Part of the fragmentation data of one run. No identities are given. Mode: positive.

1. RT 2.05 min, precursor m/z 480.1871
mz,intensity
99.078,122
123.044,441
124.048,122
139.013,122
139.041,520
140.053,122
141.043,126
144.100,118
165.055,143
170.061,122
175.049,118
179.070,130
181.052,122
190.079,126
190.109,243
200.129,134
200.163,134
207.028,113
207.062,256
211.082,113
211.108,160
225.075,126
228.101,126
237.112,130
258.151,130
267.126,130
273.069,113
279.114,143
283.156,248
291.086,999
291.272,151
292.089,348
354.202,134
374.041,130
465.140,118
477.182,139

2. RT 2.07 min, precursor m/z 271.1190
mz,intensity
100.007,120
110.075,108
119.086,120
140.105,84
143.069,96
157.081,108
159.072,180
179.112,92
181.071,96
191.102,116
195.098,84
198.931,128
199.060,104
199.085,221
199.110,76
209.093,92
210.189,88
212.067,156
225.103,92
226.096,68
226.156,84
227.115,60
228.073,112
228.115,233
233.035,80
237.142,64
242.133,68
249.068,116
252.085,96
253.088,80
253.167,76
255.056,84
255.120,92
266.842,44
269.088,52
271.119,999

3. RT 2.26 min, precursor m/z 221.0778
mz,intensity
79.107,48
93.072,296
111.080,224
124.077,216
129.091,799
130.098,208
147.106,184
165.085,192
176.068,216
176.115,192
184.076,272
187.137,200
203.122,192
204.146,280
205.099,216
213.097,256
221.077,999

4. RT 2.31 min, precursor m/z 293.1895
mz,intensity
102.091,251
103.094,180
106.065,194
109.070,230
121.039,302
123.118,201
123.134,208
128.104,158
139.053,467
160.088,180
166.069,180
175.086,165
179.071,223
189.084,165
193.139,187
201.006,158
202.108,999
203.083,251
209.052,266
209.084,223
211.110,230
215.099,230
221.072,194
222.109,208
229.078,244
229.118,165
239.167,187
247.151,172
249.102,187
254.064,165
262.059,251
264.068,165
274.078,474
274.146,259
275.104,208
287.082,165

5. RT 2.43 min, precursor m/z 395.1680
mz,intensity
121.039,65
139.110,54
151.075,46
169.096,65
179.078,49
191.058,63
203.064,60
203.115,47
207.098,80
209.079,999
209.108,49
210.082,131
211.067,52
211.141,54
221.087,46
234.110,50
234.131,58
237.111,55
243.147,44
248.075,47
254.103,46
265.125,61
300.130,60
310.127,46
316.323,47
321.133,54
325.025,58
332.183,47
335.162,79
374.275,46
377.163,84
379.184,112
390.230,50
391.049,52
393.153,77
393.194,77

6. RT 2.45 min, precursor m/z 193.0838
mz,intensity
116.108,80
120.081,103
123.047,115
135.168,32
175.980,56
193.083,999

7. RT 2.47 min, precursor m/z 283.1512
mz,intensity
95.051,70
105.068,81
111.078,87
114.089,76
115.099,87
125.057,78
139.048,76
140.079,70
141.092,95
143.102,98
159.117,67
169.038,87
170.065,64
172.066,224
177.092,109
180.075,87
182.087,95
201.158,98
203.989,70
205.086,120
207.100,92
209.109,67
209.133,67
247.100,104
249.143,87
249.180,70
255.026,87
256.061,98
263.142,104
264.151,78
265.143,84
267.126,118
267.160,95
268.147,90
281.130,76
283.150,999

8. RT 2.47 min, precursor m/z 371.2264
mz,intensity
86.095,223
89.062,712
109.084,237
129.103,208
133.087,503
136.079,208
139.047,273
144.138,201
148.112,158
159.086,201
165.054,194
167.107,187
171.112,266
176.115,216
177.094,172
181.075,165
185.096,187
188.110,201
222.139,158
237.065,223
239.154,230
242.120,244
251.089,237
252.144,165
275.053,208
283.173,230
284.180,158
300.088,165
304.124,180
339.210,187
353.168,216
354.193,165
355.255,172
368.108,187
369.190,424
371.228,999

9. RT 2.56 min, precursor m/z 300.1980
mz,intensity
91.056,238
102.093,999
109.031,218
123.116,562
124.129,232
125.057,258
141.094,199
145.065,205
149.057,271
151.074,232
155.106,185
157.136,185
159.039,185
159.064,337
169.135,304
171.095,284
172.027,245
183.102,218
193.067,304
193.139,463
201.116,298
202.108,919
204.126,212
206.154,311
216.123,661
217.118,225
239.090,397
239.112,205
245.110,218
254.118,212
264.129,258
281.149,291
283.153,284
285.127,192
298.315,232
300.199,820

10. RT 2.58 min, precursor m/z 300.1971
mz,intensity
89.098,205
102.088,253
108.076,233
109.106,294
123.121,274
131.049,342
137.048,267
149.058,520
153.020,198
153.087,301
159.084,246
170.061,198
173.063,239
173.097,205
185.096,253
187.081,212
187.109,205
191.107,678
193.090,246
195.073,198
199.122,253
202.106,719
203.072,575
203.114,205
215.108,212
217.140,287
237.038,219
238.177,198
239.092,198
242.136,233
245.118,999
249.149,205
263.202,226
264.126,219
278.094,246
281.140,205

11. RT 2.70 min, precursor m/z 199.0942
mz,intensity
93.070,230
98.083,164
111.044,145
123.041,127
129.032,157
139.112,176
159.975,188
180.070,127
181.089,121
199.095,999

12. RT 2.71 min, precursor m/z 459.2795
mz,intensity
89.058,589
107.085,241
131.067,285
134.093,259
151.040,303
159.087,330
162.103,285
163.039,250
176.086,339
178.113,285
187.134,268
188.114,339
205.121,268
209.104,277
213.173,428
221.138,428
229.157,268
233.111,277
234.183,482
235.055,285
239.091,321
241.106,357
242.158,339
257.139,633
260.128,303
267.160,339
280.130,250
314.092,250
324.214,277
331.113,410
349.071,294
359.181,268
362.161,294
423.196,285
457.237,562
459.274,999

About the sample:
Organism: Homo sapiens
Acquired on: maXis
Study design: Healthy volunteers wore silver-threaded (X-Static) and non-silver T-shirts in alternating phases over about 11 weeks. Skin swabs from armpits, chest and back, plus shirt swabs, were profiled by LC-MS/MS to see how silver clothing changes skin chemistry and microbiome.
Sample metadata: method: reverse phase C18, positive ESI, Maxis Impact II; clinical group: healthy; time: Week 10; material: skin swab, upper back
Data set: Lululemon clothes study
